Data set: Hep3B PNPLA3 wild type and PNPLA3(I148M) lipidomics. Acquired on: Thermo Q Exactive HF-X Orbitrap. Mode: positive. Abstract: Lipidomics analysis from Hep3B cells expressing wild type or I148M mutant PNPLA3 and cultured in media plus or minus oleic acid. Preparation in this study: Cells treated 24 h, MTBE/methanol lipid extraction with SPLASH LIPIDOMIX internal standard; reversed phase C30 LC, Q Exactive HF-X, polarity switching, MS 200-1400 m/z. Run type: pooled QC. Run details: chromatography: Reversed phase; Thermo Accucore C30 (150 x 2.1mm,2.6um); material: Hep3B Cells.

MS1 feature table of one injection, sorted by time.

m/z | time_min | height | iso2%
768.1616 | 13.05 | 1.8e6 | -
534.5239 | 13.05 | 1.3e6 | -
788.0281 | 13.05 | 1.1e6 | -
820.5842 | 13.07 | 4.5e6 | -
1486.0841 | 13.07 | 2.5e6 | -
783.6364 | 13.07 | 1.0e6 | -
1563.1185 | 13.08 | 5.9e6 | 25
1581.1658 | 13.08 | 3.3e6 | -
540.5342 | 13.10 | 1.4e6 | -
1588.1293 | 13.10 | 1.3e6 | -
641.5130 | 13.10 | 8.9e5 | -
786.1996 | 13.10 | 6.9e5 | -
760.2053 | 13.10 | 6.3e5 | -
653.5495 | 13.11 | 3.1e6 | -
760.5031 | 13.11 | 2.3e6 | -
828.5737 | 13.11 | 1.5e6 | -
1584.1134 | 13.11 | 1.1e6 | -
740.5202 | 13.11 | 8.3e5 | -
1550.1213 | 13.11 | 7.9e5 | -
750.5916 | 13.13 | 5.3e6 | -
812.5435 | 13.13 | 2.0e6 | -
537.5350 | 13.13 | 1.5e6 | -
799.5442 | 13.13 | 1.1e6 | -
663.4944 | 13.13 | 9.1e5 | -
733.6209 | 13.14 | 6.7e6 | -
658.5398 | 13.14 | 6.7e6 | -
339.2891 | 13.14 | 2.1e6 | -
777.5636 | 13.14 | 1.9e6 | -
1577.1404 | 13.14 | 1.1e6 | -
818.5789 | 13.14 | 1.0e6 | -
1598.2079 | 13.14 | 7.9e5 | -
679.4686 | 13.14 | 7.3e5 | -
1543.1463 | 13.14 | 6.9e5 | -
832.5822 | 13.15 | 3.5e6 | -
689.5110 | 13.15 | 2.1e6 | -
858.5974 | 13.15 | 9.8e5 | -
888.6474 | 13.15 | 8.8e5 | -
765.5459 | 13.15 | 6.9e5 | -
785.0849 | 13.15 | 6.4e5 | -
667.5289 | 13.17 | 1.3e6 | -
703.5740 | 13.17 | 1.2e6 | -
1449.0880 | 13.17 | 1.1e6 | -
848.5563 | 13.17 | 6.3e5 | -
705.4846 | 13.18 | 1.3e6 | -
751.5938 | 13.18 | 1.1e6 | -
787.0166 | 13.18 | 6.6e5 | -
412.7772 | 13.18 | 6.4e5 | -
1534.0930 | 13.18 | 6.1e5 | -
817.5779 | 13.20 | 2.6e6 | -
813.5475 | 13.20 | 1.3e6 | -
1576.1382 | 13.20 | 1.1e6 | -
826.5592 | 13.20 | 9.7e5 | -
1475.1038 | 13.20 | 9.3e5 | 62
1568.1597 | 13.20 | 7.4e5 | -
800.5451 | 13.20 | 6.2e5 | -
824.5565 | 13.21 | 3.2e6 | -
786.5321 | 13.23 | 3.0e6 | 31
550.6282 | 13.23 | 2.2e6 | -
787.5182 | 13.23 | 1.8e6 | -
1515.1165 | 13.23 | 1.0e6 | -
804.6211 | 13.23 | 9.4e5 | -
1335.8529 | 13.23 | 7.5e5 | -
1533.1560 | 13.23 | 6.2e5 | -
1526.1181 | 13.24 | 7.0e5 | -
782.6046 | 13.24 | 6.8e5 | -
752.5593 | 13.24 | 6.5e5 | -
766.5354 | 13.26 | 6.7e6 | -
1488.1005 | 13.26 | 3.6e6 | 41
1504.1309 | 13.26 | 3.2e6 | 37
794.6051 | 13.26 | 1.8e6 | -
787.6884 | 13.26 | 1.8e6 | -
313.2735 | 13.26 | 1.5e6 | -
1552.1280 | 13.26 | 1.0e6 | -
1352.8785 | 13.26 | 9.0e5 | -
551.5033 | 13.26 | 9.0e5 | -
1518.1462 | 13.26 | 8.5e5 | -
1535.1017 | 13.26 | 7.9e5 | -
809.0832 | 13.26 | 6.3e5 | -
753.5495 | 13.27 | 1.9e6 | -
566.5502 | 13.27 | 1.5e6 | -
786.7102 | 13.27 | 1.5e6 | -
282.2790 | 13.27 | 1.3e6 | -
786.9970 | 13.27 | 7.7e5 | -
1336.8552 | 13.27 | 7.2e5 | -
798.0924 | 13.27 | 5.9e5 | -
809.6500 | 13.29 | 3.1e6 | -
1532.1541 | 13.29 | 1.9e6 | -
787.6717 | 13.30 | 1.7e6 | -
1148.7661 | 13.30 | 1.0e6 | -
842.5882 | 13.30 | 8.1e5 | -
840.5750 | 13.32 | 1.8e6 | -
1569.1643 | 13.32 | 5.9e5 | -
804.5742 | 13.33 | 9.7e5 | -
629.5030 | 13.33 | 5.8e5 | -
755.6187 | 13.33 | 5.6e5 | -
830.6375 | 13.35 | 1.8e6 | -
799.6019 | 13.35 | 1.6e6 | -
802.5754 | 13.35 | 6.1e5 | -
891.5956 | 13.36 | 2.6e6 | 30
793.0885 | 13.36 | 1.8e6 | -
771.6349 | 13.36 | 1.4e6 | -
759.6364 | 13.36 | 1.2e6 | -
818.6056 | 13.38 | 4.8e6 | -
825.5594 | 13.38 | 1.6e6 | -
913.5780 | 13.38 | 9.3e5 | -
1028.9193 | 13.38 | 8.5e5 | -
944.5575 | 13.38 | 7.2e5 | -
730.6618 | 13.38 | 7.1e5 | -
1279.8241 | 13.39 | 1.9e6 | -
829.6790 | 13.39 | 1.0e6 | -
850.5633 | 13.39 | 7.6e5 | -
745.6568 | 13.40 | 1.7e6 | -
876.5696 | 13.40 | 8.7e5 | -
438.3786 | 13.40 | 8.0e5 | -
798.5415 | 13.42 | 2.2e6 | -
760.5033 | 13.42 | 1.0e6 | -
805.5782 | 13.42 | 9.7e5 | -
1106.7544 | 13.43 | 1.5e6 | -
1349.0575 | 13.43 | 1.4e6 | 35
820.6181 | 13.43 | 9.4e5 | -
1323.0422 | 13.45 | 8.6e5 | 33
563.4643 | 13.47 | 7.8e6 | 9
1103.9398 | 13.47 | 3.7e6 | 28
558.5091 | 13.47 | 2.8e6 | -
579.4379 | 13.47 | 2.1e6 | -
523.4717 | 13.47 | 1.6e6 | -
1309.8362 | 13.47 | 1.0e6 | -
703.6544 | 13.47 | 6.0e5 | -
745.6213 | 13.48 | 6.7e6 | 13
806.5683 | 13.48 | 3.0e6 | -
848.6166 | 13.48 | 1.1e6 | -
214.4421 | 13.48 | 1.0e6 | -
628.4995 | 13.48 | 1.0e6 | -
1375.0734 | 13.48 | 7.7e5 | -
1129.9550 | 13.49 | 4.9e6 | 33
1145.9300 | 13.49 | 5.8e5 | -
285.2422 | 13.51 | 3.4e6 | -
986.7130 | 13.51 | 7.2e5 | -
888.6471 | 13.53 | 6.8e5 | -
1171.9443 | 13.53 | 6.5e5 | -
713.6553 | 13.53 | 6.0e5 | -
1155.9708 | 13.54 | 6.0e6 | 35
605.4539 | 13.54 | 5.6e6 | 12
549.4873 | 13.54 | 4.3e6 | -
706.5379 | 13.54 | 2.8e6 | -
1151.0151 | 13.54 | 6.8e5 | -
846.5994 | 13.54 | 6.2e5 | -
1080.7397 | 13.56 | 2.5e6 | 29
1205.9866 | 13.56 | 1.4e6 | -
688.5508 | 13.56 | 1.3e6 | -
1561.1982 | 13.56 | 5.7e5 | -
655.4692 | 13.57 | 3.2e6 | 20
361.2733 | 13.57 | 1.5e6 | -
723.5104 | 13.57 | 8.0e5 | -
1102.7214 | 13.57 | 6.4e5 | -
618.5155 | 13.57 | 6.4e5 | -
313.2734 | 13.59 | 5.0e6 | -
1232.0017 | 13.59 | 2.2e6 | 29
1376.0771 | 13.59 | 8.1e5 | -
863.6342 | 13.60 | 2.1e6 | -
934.6370 | 13.60 | 8.3e5 | -
676.5270 | 13.60 | 6.9e5 | -
311.2577 | 13.62 | 6.2e6 | -
664.4573 | 13.62 | 1.3e6 | -
751.5933 | 13.62 | 1.1e6 | -
1534.1765 | 13.62 | 6.0e5 | -
681.4847 | 13.63 | 6.4e6 | 16
797.6532 | 13.63 | 4.0e6 | -
643.5289 | 13.63 | 3.7e6 | -
524.5397 | 13.63 | 3.0e6 | -
1258.0179 | 13.63 | 2.1e6 | 45
1544.1629 | 13.63 | 1.5e6 | -
780.5507 | 13.63 | 1.3e6 | -
617.5502 | 13.63 | 1.0e6 | -
841.6402 | 13.63 | 9.9e5 | -
754.4915 | 13.63 | 6.7e5 | -
1177.0300 | 13.63 | 6.4e5 | -
1532.1563 | 13.63 | 6.0e5 | -
745.5928 | 13.65 | 5.5e6 | -
591.5343 | 13.65 | 3.0e6 | -
593.5133 | 13.65 | 1.0e6 | -
653.5489 | 13.65 | 9.5e5 | -
1556.1619 | 13.65 | 9.1e5 | -
780.9428 | 13.65 | 8.6e5 | -
629.5500 | 13.66 | 5.7e6 | -
702.5424 | 13.66 | 5.6e6 | 10
792.5507 | 13.66 | 5.0e6 | -
1132.7709 | 13.66 | 2.7e6 | 29
1564.1297 | 13.66 | 7.8e5 | 95
1528.1304 | 13.66 | 7.0e5 | -
1518.1454 | 13.66 | 6.7e5 | 74
1540.1305 | 13.68 | 1.8e6 | 43
860.6133 | 13.68 | 1.6e6 | -
1545.1666 | 13.68 | 1.2e6 | -
774.5169 | 13.68 | 1.1e6 | -
1502.1161 | 13.68 | 1.0e6 | -
1582.1774 | 13.68 | 8.7e5 | -
1570.1747 | 13.68 | 8.4e5 | -
1363.0736 | 13.68 | 8.3e5 | 41
214.4395 | 13.68 | 8.0e5 | -
1149.7972 | 13.68 | 7.2e5 | -
1506.1438 | 13.68 | 6.8e5 | -
822.6353 | 13.68 | 6.0e5 | -
1401.0879 | 13.68 | 5.8e5 | -
834.5978 | 13.69 | 5.4e6 | -
770.6031 | 13.69 | 2.8e6 | -
754.5350 | 13.69 | 1.9e6 | -
1389.0888 | 13.69 | 1.0e6 | -
768.3343 | 13.69 | 8.5e5 | -
766.5714 | 13.69 | 6.7e5 | -
776.8612 | 13.69 | 5.9e5 | -
840.6377 | 13.71 | 4.0e6 | -
658.5956 | 13.71 | 7.0e5 | -
851.6342 | 13.71 | 6.7e5 | -
1181.9863 | 13.72 | 5.3e6 | 38
387.2892 | 13.72 | 7.5e5 | -
1285.0350 | 13.72 | 6.7e5 | -
1402.0916 | 13.72 | 6.5e5 | -
691.5268 | 13.74 | 6.5e6 | 11
728.5586 | 13.74 | 3.4e6 | -
707.4998 | 13.74 | 2.5e6 | 16
669.5455 | 13.74 | 2.0e6 | -
813.5496 | 13.74 | 6.2e5 | -
760.6673 | 13.74 | 6.1e5 | -
700.6064 | 13.75 | 6.5e5 | -
575.5029 | 13.77 | 4.6e6 | -
771.6051 | 13.77 | 9.6e5 | -
1223.9759 | 13.77 | 8.1e5 | -
1284.0335 | 13.77 | 6.5e5 | -
527.4346 | 13.77 | 6.5e5 | -
1203.0483 | 13.77 | 6.2e5 | -
712.5873 | 13.78 | 1.0e6 | -
772.6412 | 13.78 | 6.7e5 | -
822.5977 | 13.80 | 6.5e6 | -
1263.8302 | 13.80 | 1.1e6 | 30
850.6313 | 13.80 | 1.1e6 | -
1427.1020 | 13.80 | 5.9e5 | -
774.5349 | 13.83 | 1.0e6 | -
668.6167 | 13.83 | 9.9e5 | -
902.8173 | 13.83 | 6.2e5 | -
771.6366 | 13.84 | 1.3e6 | -
1006.8603 | 13.84 | 9.1e5 | -
890.6367 | 13.84 | 9.0e5 | -
214.4442 | 13.84 | 8.3e5 | -
794.6053 | 13.86 | 5.7e6 | -
550.5526 | 13.86 | 1.4e6 | -
970.7191 | 13.86 | 1.1e6 | 22
847.6897 | 13.86 | 6.5e5 | -
886.6286 | 13.86 | 6.4e5 | -
820.6215 | 13.89 | 3.8e6 | -
1106.7553 | 13.89 | 2.5e6 | 23
604.5062 | 13.89 | 9.6e5 | -
804.5482 | 13.89 | 6.8e5 | -
214.4406 | 13.89 | 6.0e5 | -
641.5488 | 13.89 | 6.0e5 | -
1181.0391 | 13.90 | 2.4e6 | 29
614.4834 | 13.90 | 1.9e6 | -
825.6189 | 13.90 | 1.8e6 | -
313.2734 | 13.90 | 1.4e6 | -
842.5909 | 13.90 | 1.3e6 | -
868.6062 | 13.90 | 1.1e6 | -
264.2684 | 13.90 | 7.3e5 | -
530.5291 | 13.90 | 6.4e5 | -
1221.3446 | 13.90 | 6.3e5 | 56
778.5747 | 13.92 | 2.7e6 | -
610.5855 | 13.92 | 2.2e6 | -
1207.0549 | 13.93 | 1.5e6 | -
824.6147 | 13.95 | 3.4e6 | -
1234.0184 | 13.95 | 2.5e6 | 38
719.6494 | 13.95 | 6.3e5 | -
657.4853 | 13.96 | 7.6e6 | 14
337.2734 | 13.96 | 3.4e6 | -
339.2892 | 13.96 | 3.1e6 | -
601.5187 | 13.96 | 2.8e6 | -
826.6310 | 13.96 | 2.6e6 | 15
274.2738 | 13.96 | 2.3e6 | -
665.5981 | 13.96 | 1.9e6 | -
619.5295 | 13.96 | 1.3e6 | -
666.6582 | 13.96 | 9.8e5 | -
704.6305 | 13.96 | 6.8e5 | -
1260.0342 | 13.98 | 2.7e6 | 35
663.5660 | 13.98 | 6.3e5 | -
721.5929 | 13.99 | 4.2e6 | -
1237.8140 | 14.03 | 1.0e6 | -
271.1513 | 14.03 | 7.3e5 | -
745.6553 | 14.04 | 3.6e6 | 12
707.6053 | 14.04 | 1.6e6 | -
1005.8562 | 14.04 | 1.3e6 | -
352.2455 | 14.04 | 6.8e5 | -
723.6016 | 14.06 | 3.5e6 | -
729.6608 | 14.06 | 2.1e6 | -
665.6549 | 14.06 | 2.1e6 | -
1027.9125 | 14.06 | 1.4e6 | -
657.5927 | 14.06 | 1.4e6 | -
1011.9056 | 14.06 | 1.1e6 | 32
313.3210 | 14.06 | 9.3e5 | -
742.5726 | 14.06 | 5.6e5 | -
684.6109 | 14.07 | 9.7e5 | -
772.6213 | 14.09 | 2.9e6 | -
725.6871 | 14.09 | 6.7e5 | -
944.7034 | 14.09 | 6.6e5 | -
818.5661 | 14.10 | 2.4e6 | -
768.5879 | 14.10 | 1.6e6 | -
641.5975 | 14.10 | 1.2e6 | -
683.6568 | 14.10 | 7.8e5 | -
655.5656 | 14.12 | 1.7e6 | -
658.6242 | 14.12 | 8.5e5 | -
691.5270 | 14.13 | 2.2e6 | 19
707.4974 | 14.13 | 1.2e6 | -
640.5630 | 14.13 | 8.6e5 | -
618.5810 | 14.13 | 7.9e5 | -
846.6000 | 14.15 | 7.1e6 | -
667.6131 | 14.15 | 1.8e6 | -
717.5422 | 14.15 | 1.7e6 | -
369.3512 | 14.15 | 8.7e5 | -
769.5907 | 14.15 | 8.5e5 | -
733.5166 | 14.15 | 8.3e5 | -
910.6353 | 14.15 | 8.1e5 | 30
1566.1470 | 14.15 | 6.8e5 | -
686.5737 | 14.16 | 2.4e6 | 14
712.5871 | 14.16 | 2.3e6 | 22
792.5507 | 14.18 | 3.7e6 | -
629.5499 | 14.18 | 3.7e6 | -
1540.1303 | 14.18 | 9.0e5 | 53
633.5812 | 14.18 | 7.6e5 | -
814.5328 | 14.18 | 6.9e5 | -
866.2011 | 14.18 | 6.6e5 | 91
860.6142 | 14.19 | 1.3e6 | -
1120.7712 | 14.19 | 1.1e6 | 29
1353.8621 | 14.19 | 1.0e6 | 36
732.5887 | 14.19 | 6.8e5 | -
888.6466 | 14.21 | 2.3e6 | -
796.6203 | 14.24 | 5.1e6 | 19
614.5479 | 14.24 | 3.3e6 | -
890.6622 | 14.24 | 2.5e6 | 18
1558.1770 | 14.24 | 6.4e5 | -
574.5553 | 14.25 | 3.6e6 | -
592.5659 | 14.25 | 3.5e6 | -
807.6347 | 14.25 | 3.1e6 | 15
665.5115 | 14.25 | 1.2e6 | -
758.6058 | 14.25 | 9.6e5 | -
818.6023 | 14.25 | 7.5e5 | -
1202.0985 | 14.25 | 7.0e5 | -
717.6130 | 14.25 | 6.1e5 | -
848.6121 | 14.27 | 1.8e6 | -
660.5557 | 14.27 | 1.4e6 | -
946.5703 | 14.27 | 8.2e5 | -
619.5290 | 14.27 | 6.8e5 | -
452.3942 | 14.27 | 6.7e5 | -
1429.1168 | 14.28 | 7.1e5 | -
610.5396 | 14.30 | 5.2e6 | 12
1398.1485 | 14.30 | 2.6e6 | 34
862.6302 | 14.30 | 2.3e6 | -
626.5135 | 14.30 | 2.1e6 | -
1198.0889 | 14.30 | 1.7e6 | -
346.3329 | 14.30 | 1.5e6 | -
570.5471 | 14.30 | 1.4e6 | -
603.4950 | 14.30 | 6.8e5 | -
363.2887 | 14.30 | 6.7e5 | -
605.5832 | 14.31 | 5.1e6 | -
820.5835 | 14.31 | 4.2e6 | -
781.6196 | 14.31 | 3.9e6 | 14
636.5557 | 14.31 | 3.1e6 | -
667.5269 | 14.31 | 2.2e6 | -
299.2577 | 14.31 | 1.6e6 | -
683.4987 | 14.31 | 8.1e5 | -
886.6266 | 14.31 | 6.9e5 | -
1599.2024 | 14.31 | 6.1e5 | -
764.6406 | 14.31 | 6.0e5 | -
826.5720 | 14.33 | 4.8e6 | 25
878.5858 | 14.33 | 1.7e6 | -
800.5537 | 14.33 | 1.2e6 | -
844.5803 | 14.33 | 1.0e6 | -
579.5335 | 14.33 | 9.8e5 | -
938.6750 | 14.33 | 8.6e5 | -
1373.1324 | 14.33 | 8.0e5 | -
852.6460 | 14.33 | 7.8e5 | -
1584.1836 | 14.33 | 7.5e5 | -
681.5808 | 14.33 | 7.5e5 | -
778.6145 | 14.33 | 6.0e5 | -
662.5714 | 14.34 | 4.3e6 | 10
598.5403 | 14.34 | 1.0e6 | -
1424.1613 | 14.34 | 1.0e6 | -
1610.2040 | 14.34 | 9.1e5 | -
1391.1023 | 14.34 | 7.7e5 | -
1455.1331 | 14.34 | 7.5e5 | -
788.6519 | 14.36 | 6.6e6 | -
756.6349 | 14.36 | 2.8e6 | -
852.5864 | 14.36 | 2.2e6 | -
859.6714 | 14.36 | 6.2e5 | -
788.7007 | 14.37 | 5.4e6 | -
789.6847 | 14.37 | 2.9e6 | -
788.7249 | 14.37 | 1.8e6 | -
738.6231 | 14.37 | 1.1e6 | -
645.5446 | 14.37 | 1.0e6 | -
904.6006 | 14.37 | 7.6e5 | -
1598.2044 | 14.37 | 7.6e5 | -
811.0993 | 14.37 | 7.4e5 | -
756.4789 | 14.37 | 6.8e5 | -
822.4884 | 14.37 | 6.6e5 | -
